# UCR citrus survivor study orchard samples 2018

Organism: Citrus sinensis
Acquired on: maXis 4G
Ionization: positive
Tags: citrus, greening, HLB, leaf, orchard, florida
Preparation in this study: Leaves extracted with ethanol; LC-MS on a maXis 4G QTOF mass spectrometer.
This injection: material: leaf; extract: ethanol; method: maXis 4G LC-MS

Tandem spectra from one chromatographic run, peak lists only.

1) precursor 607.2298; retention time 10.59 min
137.0534 105, 193.0834 113, 203.0675 94, 216.9243 108, 244.1851 116, 249.0780 91, 277.0033 118, 279.1228 97, 279.2031 105, 345.2482 110, 346.2463 336, 349.1418 1000, 350.1421 183, 572.4498 102

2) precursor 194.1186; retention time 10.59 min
135.0455 990, 136.0458 316, 143.0249 347, 152.0290 378, 152.9745 286, 155.0870 296, 161.0303 1000, 162.0436 316, 168.0899 337, 170.0309 143, 182.0485 316, 186.0303 214

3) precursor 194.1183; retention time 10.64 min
83.9268 102, 101.0946 113, 105.0528 89, 115.0451 78, 116.0110 99, 125.9575 89, 131.9499 99, 135.0452 501, 139.0736 99, 152.9688 85, 161.0368 123, 179.0299 89, 191.0500 109, 194.1197 1000

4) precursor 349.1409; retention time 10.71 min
90.9747 66, 165.0559 65, 185.8938 65, 188.8707 63, 200.0717 91, 213.0569 80, 229.0848 94, 245.0840 86, 265.9444 79, 268.9011 59, 316.1229 61, 333.1394 72, 347.1840 68, 349.1442 1000

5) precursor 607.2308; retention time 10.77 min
121.1111 161, 123.0811 161, 202.9884 148, 247.0940 156, 285.0961 152, 345.2363 491, 349.1422 1000, 350.1495 204, 351.1186 148, 353.0596 152, 365.1717 239, 378.1337 187, 384.9683 148, 433.7776 178

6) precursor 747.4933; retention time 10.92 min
124.0800 149, 148.9928 268, 217.0848 246, 293.1774 171, 319.0162 162, 319.0722 158, 411.2254 158, 440.2035 154, 575.5003 162, 577.2430 167, 621.4728 154, 744.3830 154, 745.4958 312, 747.4875 1000

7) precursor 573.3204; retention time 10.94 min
81.0316 158, 125.0623 364, 196.9711 115, 197.0805 185, 229.0852 115, 237.1133 118, 243.1730 421, 245.1161 127, 345.2436 1000, 346.2453 391, 349.1397 524, 350.1352 139, 366.0852 118, 382.9520 115

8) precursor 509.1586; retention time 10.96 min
83.0875 205, 85.1038 205, 217.0004 160, 228.2304 242, 251.0706 1000, 253.0392 173, 253.1015 279, 256.2543 215, 265.0829 411, 266.0870 251, 269.0928 269, 281.0797 940, 282.0795 256, 507.1653 201

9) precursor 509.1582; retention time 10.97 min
141.0183 88, 175.0241 97, 229.0883 99, 250.0465 86, 251.0691 357, 252.0892 122, 265.0817 284, 269.0787 147, 277.1428 86, 281.0785 1000, 292.0109 104, 313.1121 86, 411.1913 97, 507.3936 117

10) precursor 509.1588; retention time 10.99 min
113.0618 114, 123.0409 198, 181.0858 103, 221.1222 133, 249.1142 100, 251.0675 867, 256.2629 176, 265.0868 133, 281.0814 1000, 282.0811 263, 371.6667 114, 381.1741 119, 500.4147 100, 507.2921 117

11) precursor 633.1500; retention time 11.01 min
97.0630 132, 123.0800 132, 185.0616 176, 193.0801 128, 266.8820 139, 285.0085 186, 319.1755 199, 324.8065 125, 371.1564 132, 502.9641 152, 535.0515 122, 589.9273 118, 617.6940 135, 633.1462 1000

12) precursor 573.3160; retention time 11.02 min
113.0589 207, 125.0554 182, 231.0624 192, 237.1128 251, 243.1740 276, 253.1351 177, 267.1572 172, 313.1194 182, 327.1549 182, 345.2350 1000, 349.1418 453, 363.0120 227, 377.7348 192, 485.2940 177

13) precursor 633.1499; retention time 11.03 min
101.0724 26, 195.9115 23, 196.1128 23, 356.0730 39, 360.2548 25, 361.0239 20, 371.1095 21, 373.1084 23, 403.1910 44, 446.1171 21, 509.5066 22, 630.3668 23, 631.4945 23, 633.1512 1000

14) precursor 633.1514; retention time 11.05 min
99.0822 55, 123.0459 118, 238.1264 84, 268.7183 52, 289.2047 52, 310.1385 57, 353.1693 58, 373.1026 57, 377.2053 51, 391.3182 61, 403.1801 70, 407.3254 52, 631.3326 54, 633.1533 1000

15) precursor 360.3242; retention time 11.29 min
147.1195 780, 184.8871 634, 211.0770 1000, 247.1349 951, 258.0998 610, 291.1195 780, 300.9974 805, 313.0109 829, 324.8223 780, 336.0659 659, 345.0781 683, 350.1081 707, 358.3670 829, 358.3967 732

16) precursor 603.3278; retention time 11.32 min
81.0288 199, 125.0570 446, 184.9818 152, 217.8855 130, 237.1085 232, 243.1752 427, 265.0832 460, 267.0888 130, 345.2423 1000, 347.3100 130, 349.1497 533, 360.3257 453, 361.3251 221, 601.4620 138

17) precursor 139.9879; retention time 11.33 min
80.9470 120, 96.9710 166, 116.9696 1000, 118.9640 65, 121.1001 180, 125.9591 203, 126.9685 286

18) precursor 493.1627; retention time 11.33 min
80.9483 146, 251.0652 729, 253.1471 96, 265.0843 1000, 266.0880 172, 267.0994 341, 293.1753 108, 307.0977 114, 320.1860 99, 389.3131 111, 409.2282 102, 431.3864 111, 490.4044 99, 491.3999 143

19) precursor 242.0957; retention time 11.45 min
128.0617 102, 131.0501 367, 155.0848 127, 159.0455 128, 171.0801 103, 173.0588 230, 175.0401 230, 183.0845 150, 185.0587 238, 187.0379 352, 189.0555 1000, 201.0547 574, 211.0717 129, 213.0528 167

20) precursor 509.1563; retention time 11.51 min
123.0393 132, 165.1324 116, 188.1179 114, 251.0724 704, 265.0858 421, 266.0857 143, 267.0977 130, 269.0787 164, 281.0780 1000, 284.8145 106, 295.0822 101, 299.0930 153, 412.9825 130, 449.1507 101

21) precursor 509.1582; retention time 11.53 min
123.0523 211, 179.1013 188, 251.0698 1000, 265.0833 735, 269.0736 179, 281.0821 740, 282.0832 350, 283.2670 242, 307.0641 175, 312.1534 193, 349.1576 206, 377.1914 179, 491.7799 206, 507.1999 224

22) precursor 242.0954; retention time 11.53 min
115.0542 251, 129.0723 137, 131.0474 572, 145.0635 160, 159.0455 216, 173.0638 443, 175.0370 137, 187.0425 331, 187.0740 148, 189.0556 1000, 201.0561 355, 211.0758 148, 213.0889 158, 229.0867 160

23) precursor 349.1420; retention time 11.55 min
182.8652 76, 221.0751 61, 225.0689 68, 237.1166 53, 247.1335 26, 263.1566 65, 282.0783 74, 293.1334 127, 295.9740 53, 312.7557 33, 315.1823 37, 347.1807 37, 347.2422 52, 349.1448 1000

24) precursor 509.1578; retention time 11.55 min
198.9483 119, 251.0727 211, 252.0681 110, 265.0837 182, 269.0845 240, 277.1731 83, 281.0763 1000, 281.1784 85, 282.0810 164, 295.1462 83, 299.1010 101, 300.1002 85, 351.1902 101, 378.2294 85

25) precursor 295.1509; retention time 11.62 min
90.9783 215, 97.0591 162, 101.0583 158, 145.0428 158, 175.0254 136, 177.0901 316, 213.0522 329, 235.0833 184, 251.0762 180, 255.0077 140, 259.2374 202, 291.1018 158, 293.2092 171, 295.1511 1000

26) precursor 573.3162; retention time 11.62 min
81.0314 407, 81.0747 216, 83.0115 246, 105.0698 196, 125.0551 317, 135.0818 246, 161.1280 221, 183.0975 251, 197.0816 407, 243.1761 935, 325.1294 231, 345.2449 1000, 349.1390 251, 437.4132 196

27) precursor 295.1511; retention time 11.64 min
139.1446 160, 153.0539 170, 168.1029 146, 168.8697 127, 226.9490 113, 237.1114 170, 267.1234 94, 286.0215 170, 293.1168 52, 293.1666 151, 295.1518 1000

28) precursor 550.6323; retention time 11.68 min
109.0634 66, 143.0323 82, 159.0467 68, 165.0569 94, 194.1903 61, 223.0909 61, 227.0833 63, 243.1069 71, 249.1083 80, 269.1423 82, 323.1357 71, 428.7017 61, 475.3062 63, 550.6299 1000

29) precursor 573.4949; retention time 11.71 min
80.9461 147, 81.0303 392, 115.0792 255, 125.0529 155, 174.9930 173, 204.0276 158, 243.1700 259, 306.2614 169, 345.2438 532, 349.1492 604, 397.2055 147, 515.4421 166, 571.2945 230, 573.4892 1000

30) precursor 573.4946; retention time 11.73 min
80.9480 95, 137.0670 86, 162.9123 91, 195.0450 93, 238.9405 95, 243.1752 137, 285.1205 82, 331.2206 91, 345.2382 503, 349.1414 375, 370.9673 116, 436.7530 99, 533.1403 84, 573.4993 1000

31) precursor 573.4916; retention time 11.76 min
125.0551 460, 193.1244 233, 241.1430 259, 243.1692 312, 305.2537 206, 336.9362 228, 345.2433 1000, 346.2494 233, 349.1372 402, 350.1542 286, 361.0685 212, 378.8747 254, 420.8024 212, 571.4718 254

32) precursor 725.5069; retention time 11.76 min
95.0822 258, 125.0969 141, 133.1029 154, 148.9983 311, 305.2017 148, 480.2422 164, 597.4809 192, 599.4974 1000, 600.5136 352, 604.5361 179, 685.4320 160, 722.4734 531, 723.4891 299, 725.5040 211

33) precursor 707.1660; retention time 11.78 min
97.1018 55, 113.0628 53, 123.0854 51, 162.9129 54, 252.1460 62, 253.0995 54, 295.0591 50, 341.1519 54, 445.0974 55, 479.0301 58, 573.2982 58, 575.5227 57, 579.5373 51, 707.1691 1000

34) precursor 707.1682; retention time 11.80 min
80.9486 33, 91.0548 29, 137.0598 26, 151.0719 22, 167.0622 20, 223.0602 29, 225.0505 20, 244.8506 24, 284.8155 38, 287.0052 23, 371.0993 31, 447.1247 25, 577.5172 27, 707.1708 1000

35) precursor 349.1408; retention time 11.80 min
121.0626 118, 123.0405 131, 176.9532 280, 181.0842 125, 184.8940 145, 205.0805 121, 237.1089 115, 273.1671 108, 275.1081 101, 305.1694 162, 331.1552 121, 347.1709 212, 347.2018 111, 349.1414 1000

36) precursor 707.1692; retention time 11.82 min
91.0561 60, 111.0851 46, 209.0764 46, 216.9181 66, 218.1555 62, 225.0214 52, 447.3937 51, 459.3619 46, 510.2272 63, 577.5146 47, 579.5320 46, 665.0223 50, 703.5422 59, 707.1755 1000

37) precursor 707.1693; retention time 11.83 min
125.0466 87, 125.0971 114, 139.0731 98, 211.1458 106, 273.1372 100, 342.7605 89, 380.1530 92, 520.9904 108, 577.5312 239, 578.5193 206, 641.5762 106, 682.0291 111, 705.1379 117, 707.1717 1000

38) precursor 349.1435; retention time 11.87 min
85.0695 80, 90.9763 85, 165.0893 100, 177.0699 76, 177.0983 67, 184.8922 73, 205.1923 69, 215.9931 89, 281.1377 69, 287.0319 134, 304.0130 67, 311.3112 73, 347.2480 102, 349.1383 1000

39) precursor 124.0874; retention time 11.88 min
84.9594 113, 111.9431 76, 115.9664 329, 116.9761 73, 119.9580 37, 124.0875 1000

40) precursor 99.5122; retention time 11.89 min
83.9953 140, 84.9951 47, 88.0045 376, 97.0104 1000, 98.0059 248

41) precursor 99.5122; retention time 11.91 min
79.0001 396, 86.9405 96, 88.0036 752, 88.9989 148, 97.0100 1000, 98.0090 161

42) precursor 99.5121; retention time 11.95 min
88.0045 1000, 89.5031 151, 92.9460 102, 97.0077 415, 97.1756 42

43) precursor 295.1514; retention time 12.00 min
121.0641 99, 123.0356 93, 160.0075 144, 177.0917 90, 186.0168 93, 195.1044 260, 199.0232 93, 223.0923 96, 237.1072 215, 252.1082 87, 277.1796 154, 293.1422 109, 293.2208 147, 295.1516 1000

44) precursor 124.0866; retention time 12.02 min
115.9652 219, 124.0860 1000

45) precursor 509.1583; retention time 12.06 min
122.1050 87, 153.0585 179, 169.0687 92, 218.0640 87, 237.1066 104, 251.0714 442, 256.2636 388, 265.0869 136, 281.0785 1000, 283.2622 426, 451.2005 89, 490.2702 87, 507.2607 193, 507.3607 165

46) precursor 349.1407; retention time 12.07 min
80.9476 83, 137.0608 77, 189.0327 80, 209.1017 99, 221.1184 87, 227.0870 80, 237.1099 202, 256.0797 83, 269.0803 70, 276.1252 119, 283.9932 51, 293.1314 147, 347.1516 196, 349.1448 1000

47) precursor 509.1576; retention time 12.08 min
107.0862 145, 107.9691 142, 123.0411 287, 179.0668 152, 251.0710 875, 256.2662 625, 265.0815 358, 281.0781 1000, 282.0796 378, 283.2628 764, 284.2708 149, 322.1370 189, 507.1913 176, 507.2345 155

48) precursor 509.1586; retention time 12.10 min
163.0661 253, 251.0647 772, 256.2642 721, 265.0820 498, 265.1140 206, 279.1142 215, 281.0770 798, 283.2651 1000, 284.2717 206, 449.3095 189, 469.0898 245, 507.2633 301, 507.3047 313, 507.3406 189

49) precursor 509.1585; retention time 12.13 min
123.0417 340, 251.0654 704, 252.1355 223, 256.2644 704, 265.0820 476, 266.0895 345, 269.0890 238, 281.0787 1000, 281.1422 267, 283.2642 757, 284.2662 447, 299.0899 286, 341.1256 243, 507.1906 330

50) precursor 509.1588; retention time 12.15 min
116.0823 147, 209.0718 140, 251.0689 586, 256.2641 785, 258.1255 140, 265.0819 186, 266.0822 182, 269.0811 335, 279.8904 137, 281.0804 1000, 283.2640 661, 299.0904 306, 345.2146 137, 507.0775 176

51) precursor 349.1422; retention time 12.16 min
123.0787 133, 160.0023 133, 190.9036 133, 228.0803 126, 235.1029 171, 244.8405 122, 245.0744 150, 281.0166 150, 320.9200 140, 324.0143 126, 329.1504 143, 332.1511 126, 347.1826 168, 349.1452 1000

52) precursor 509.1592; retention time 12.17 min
251.0694 300, 256.2624 109, 257.2676 165, 265.0899 337, 280.1426 98, 281.0839 1000, 282.0754 260, 283.2627 525, 299.0860 100, 311.2903 137, 353.1575 107, 463.1643 109, 507.2714 116, 507.3209 102

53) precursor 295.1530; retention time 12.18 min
81.0754 132, 84.0882 125, 87.0802 108, 90.9801 125, 101.0552 142, 174.0624 149, 195.1045 260, 199.0717 236, 213.0537 128, 238.1084 152, 287.0577 112, 293.1296 142, 293.1769 223, 295.1539 1000

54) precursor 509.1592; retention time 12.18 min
179.1060 236, 251.0718 479, 252.0768 375, 256.2641 664, 265.0845 954, 267.0911 186, 281.0796 1000, 282.0855 211, 283.2645 614, 299.0882 436, 349.2014 289, 507.0145 186, 507.1846 303, 507.2797 200

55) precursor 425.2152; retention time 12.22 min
80.0238 147, 121.0648 151, 123.0396 175, 137.0574 271, 193.0812 147, 197.0788 139, 205.0855 155, 251.1308 167, 291.1649 171, 351.1809 163, 361.1821 163, 380.8151 147, 423.2017 737, 425.2166 1000

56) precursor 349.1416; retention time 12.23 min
165.0862 102, 172.0413 128, 184.0514 155, 193.0826 114, 243.0651 128, 251.1210 93, 269.9532 90, 278.1458 93, 293.1447 114, 304.1162 96, 331.1928 90, 347.1159 96, 347.1819 166, 349.1463 1000

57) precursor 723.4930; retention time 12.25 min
83.0845 195, 148.9976 1000, 219.1042 203, 235.0942 150, 311.1378 236, 467.2591 145, 576.5054 142, 595.4606 280, 596.4779 156, 597.4812 162, 598.4803 295, 599.5048 254, 721.4760 879, 723.4871 743

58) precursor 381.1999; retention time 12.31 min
123.0449 72, 164.0444 73, 173.0636 86, 209.0794 127, 229.1547 61, 233.0317 120, 237.1107 77, 263.1242 67, 271.0979 190, 313.1440 1000, 314.1523 239, 341.3719 74, 379.1767 159, 381.1982 286

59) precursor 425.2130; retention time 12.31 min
81.0710 193, 123.0431 348, 138.1326 197, 163.0735 184, 181.0801 258, 184.8941 176, 223.1405 180, 237.1076 188, 284.8196 225, 379.1738 176, 423.1530 271, 423.1975 1000, 423.2395 295, 425.2155 988

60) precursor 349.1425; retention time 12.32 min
107.9639 62, 137.0994 61, 151.0858 71, 155.0750 47, 181.0752 58, 209.0781 85, 288.0114 64, 289.9007 71, 290.9559 48, 307.0845 62, 314.7531 65, 347.1040 58, 347.1784 95, 349.1407 1000

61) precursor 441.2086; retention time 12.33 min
81.0685 203, 95.0874 198, 121.0697 240, 123.0411 502, 162.8995 194, 179.0712 253, 195.0991 415, 214.1304 212, 251.1307 369, 291.1206 235, 297.1277 230, 367.1707 323, 379.1737 221, 441.2126 1000

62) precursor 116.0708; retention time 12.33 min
92.9469 168, 116.0712 1000

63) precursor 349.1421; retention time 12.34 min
165.0516 94, 179.0697 91, 190.9767 108, 219.1715 85, 227.0823 76, 245.0863 91, 283.1287 99, 287.1267 85, 290.0206 79, 293.1007 105, 310.1213 85, 347.2584 82, 347.3391 79, 349.1445 1000

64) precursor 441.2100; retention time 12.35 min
107.9669 259, 121.0635 324, 123.0420 347, 137.0552 340, 163.0761 208, 164.0779 182, 195.1134 182, 211.0953 193, 237.1039 197, 251.1310 255, 403.1920 212, 439.1937 421, 439.2308 224, 441.2148 1000

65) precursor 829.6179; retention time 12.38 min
80.9493 130, 120.9651 81, 123.0409 196, 172.0474 94, 221.1853 79, 401.1357 81, 434.2234 128, 525.1222 83, 531.3680 151, 658.5137 87, 685.3123 81, 745.4648 117, 827.4189 119, 829.6217 1000

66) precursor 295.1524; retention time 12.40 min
123.0370 83, 133.0723 83, 167.1452 86, 213.0534 93, 222.1184 106, 235.1003 101, 238.1119 98, 252.0743 96, 256.2603 88, 273.0768 86, 293.1313 130, 293.1663 83, 293.2139 150, 295.1540 1000

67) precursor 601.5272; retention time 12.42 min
123.0454 111, 143.0708 104, 163.0693 207, 197.1314 111, 243.1767 390, 262.1914 104, 323.1491 133, 332.9048 123, 345.1580 114, 345.2395 249, 387.2618 104, 433.2128 116, 502.4398 114, 601.5351 1000

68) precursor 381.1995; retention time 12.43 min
97.0617 87, 109.1007 94, 123.0427 190, 197.0826 103, 203.0335 156, 215.0344 94, 267.1259 94, 271.0946 132, 295.1547 156, 313.1439 1000, 314.1479 233, 340.3691 170, 379.1716 137, 381.2027 448

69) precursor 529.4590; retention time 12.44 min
178.0928 110, 181.0857 134, 209.0770 143, 223.0925 165, 239.1328 105, 259.0845 134, 269.0994 103, 285.1435 141, 320.2336 117, 327.1774 112, 511.1935 117, 527.2223 117, 527.4509 107, 529.4586 1000

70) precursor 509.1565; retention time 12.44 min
80.9467 228, 111.0038 220, 164.0790 190, 209.0773 250, 251.0654 590, 252.0730 224, 256.2613 207, 265.0950 198, 281.0760 1000, 285.8154 259, 299.0854 194, 347.2325 224, 351.1698 207, 507.2625 220

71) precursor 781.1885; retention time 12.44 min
185.0805 62, 191.1051 64, 197.0748 83, 207.0637 80, 264.1321 68, 289.1122 62, 346.1660 82, 356.0544 90, 363.0807 69, 372.1012 123, 459.0513 64, 597.3138 69, 777.3889 78, 781.1902 1000

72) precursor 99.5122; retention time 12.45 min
78.9982 147, 83.9971 139, 88.0051 765, 89.0004 412, 97.0071 1000, 98.0047 476

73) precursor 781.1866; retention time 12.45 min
167.0574 49, 223.0641 54, 285.0113 37, 297.1382 34, 299.0744 45, 300.0644 41, 326.9944 30, 329.1553 38, 355.0759 48, 359.0296 45, 373.1042 30, 448.1175 30, 779.5253 32, 781.1878 1000

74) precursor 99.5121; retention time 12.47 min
88.0046 179, 89.4097 138, 93.0602 67, 97.0100 1000, 99.5108 80

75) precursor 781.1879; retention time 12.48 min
136.0457 40, 223.0641 61, 225.0418 54, 266.9994 89, 285.0168 103, 301.0639 51, 351.2097 47, 356.0664 53, 359.0265 77, 371.1187 56, 430.0888 55, 446.1275 41, 777.5327 44, 781.1849 1000

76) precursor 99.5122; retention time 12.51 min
78.9994 131, 79.9975 107, 83.9988 92, 84.9452 119, 88.0023 449, 89.0005 73, 97.0093 1000, 98.0095 300

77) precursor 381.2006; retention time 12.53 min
123.0418 166, 137.0576 164, 155.0838 152, 157.0151 124, 169.0577 138, 193.0783 184, 229.0505 150, 257.0841 168, 271.0962 226, 313.1453 1000, 321.1630 108, 323.1426 127, 379.1738 369, 381.2023 666

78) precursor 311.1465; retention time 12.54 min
83.0510 223, 123.0433 298, 163.1454 147, 172.0508 156, 218.8757 198, 223.0826 202, 228.0401 160, 238.1261 160, 253.1436 181, 257.0792 395, 283.0977 177, 309.1299 458, 309.1705 290, 311.1444 1000

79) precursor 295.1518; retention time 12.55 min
98.9573 147, 179.0728 267, 181.0835 161, 188.0201 152, 195.0922 180, 213.0510 318, 231.9484 152, 235.1042 300, 239.0942 161, 258.0297 281, 286.0227 184, 293.1707 171, 293.2073 161, 295.1496 1000

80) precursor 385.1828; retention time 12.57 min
123.0397 376, 137.0637 218, 138.0724 148, 153.0909 140, 183.0620 232, 191.0686 162, 197.0815 166, 244.1210 155, 251.0937 155, 259.0908 221, 326.8966 144, 338.3275 148, 383.1639 321, 385.1807 1000

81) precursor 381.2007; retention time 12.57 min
123.0430 118, 125.0233 118, 137.0564 162, 178.0939 134, 203.0332 144, 204.0379 150, 229.0423 134, 230.0607 118, 257.0809 228, 259.0937 153, 283.0949 178, 313.1451 1000, 314.1237 155, 379.1718 144

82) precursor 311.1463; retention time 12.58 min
123.0396 213, 179.0652 155, 181.0773 125, 203.0322 136, 215.0354 120, 243.0636 499, 253.1747 134, 257.0846 183, 276.2828 114, 293.2761 106, 309.1310 496, 309.1724 147, 309.2069 158, 311.1418 1000

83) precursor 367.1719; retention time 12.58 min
97.0667 151, 181.0793 241, 209.0870 245, 223.0080 233, 237.1113 551, 251.1027 155, 281.1320 151, 293.1359 216, 307.1530 220, 340.1165 151, 352.2852 212, 365.1847 706, 365.2683 159, 367.1715 1000

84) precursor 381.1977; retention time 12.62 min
137.0572 182, 164.0814 128, 187.0440 86, 195.1124 84, 209.0761 118, 215.1068 99, 218.1242 84, 235.0943 86, 257.0802 111, 271.0955 265, 313.1420 1000, 314.1410 195, 321.1680 98, 379.2199 268

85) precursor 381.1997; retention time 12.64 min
203.0365 81, 214.0634 106, 215.0702 81, 251.1273 92, 257.0853 170, 258.0815 92, 271.0952 152, 309.1656 81, 313.1460 1000, 317.2126 79, 321.1704 86, 379.1762 146, 379.2145 110, 381.2050 215

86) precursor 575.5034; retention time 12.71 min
95.0891 274, 133.0981 202, 179.0711 278, 213.1136 198, 244.1739 327, 251.0722 206, 279.1537 206, 345.2388 686, 346.2386 448, 349.1462 814, 573.3096 242, 573.3267 298, 573.4701 230, 575.5034 1000

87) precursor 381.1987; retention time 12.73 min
79.9783 89, 123.0444 101, 235.1259 130, 255.1176 117, 257.0804 123, 271.0870 94, 275.1634 113, 313.1447 1000, 314.1442 289, 340.9539 94, 344.2341 80, 379.1716 172, 379.2126 129, 379.2593 115

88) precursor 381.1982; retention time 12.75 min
123.0416 343, 137.0570 165, 173.0621 211, 186.9832 174, 209.0789 312, 215.0302 193, 253.1016 193, 257.0762 263, 271.0979 309, 293.1598 171, 313.1454 1000, 313.3019 177, 314.1445 266, 379.2017 257

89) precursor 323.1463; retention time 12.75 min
165.0485 98, 175.0367 98, 181.0662 98, 193.0869 96, 239.0728 182, 241.0547 163, 263.1229 158, 275.1366 98, 281.0836 114, 282.0761 128, 299.0889 231, 321.1372 98, 321.2047 198, 323.1491 1000

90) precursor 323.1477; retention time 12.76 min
132.9871 157, 156.0542 171, 165.0886 171, 192.8749 181, 243.0605 184, 253.1488 198, 259.0974 280, 279.9180 164, 281.0768 570, 282.2818 184, 289.1022 167, 321.1313 191, 321.1645 341, 323.1456 1000

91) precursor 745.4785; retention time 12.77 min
211.0101 198, 267.1325 207, 299.0632 226, 308.2909 204, 311.1573 179, 325.2068 157, 359.0394 179, 465.2293 160, 489.2341 223, 575.5230 144, 599.4984 151, 743.3733 179, 743.4485 226, 745.4750 1000
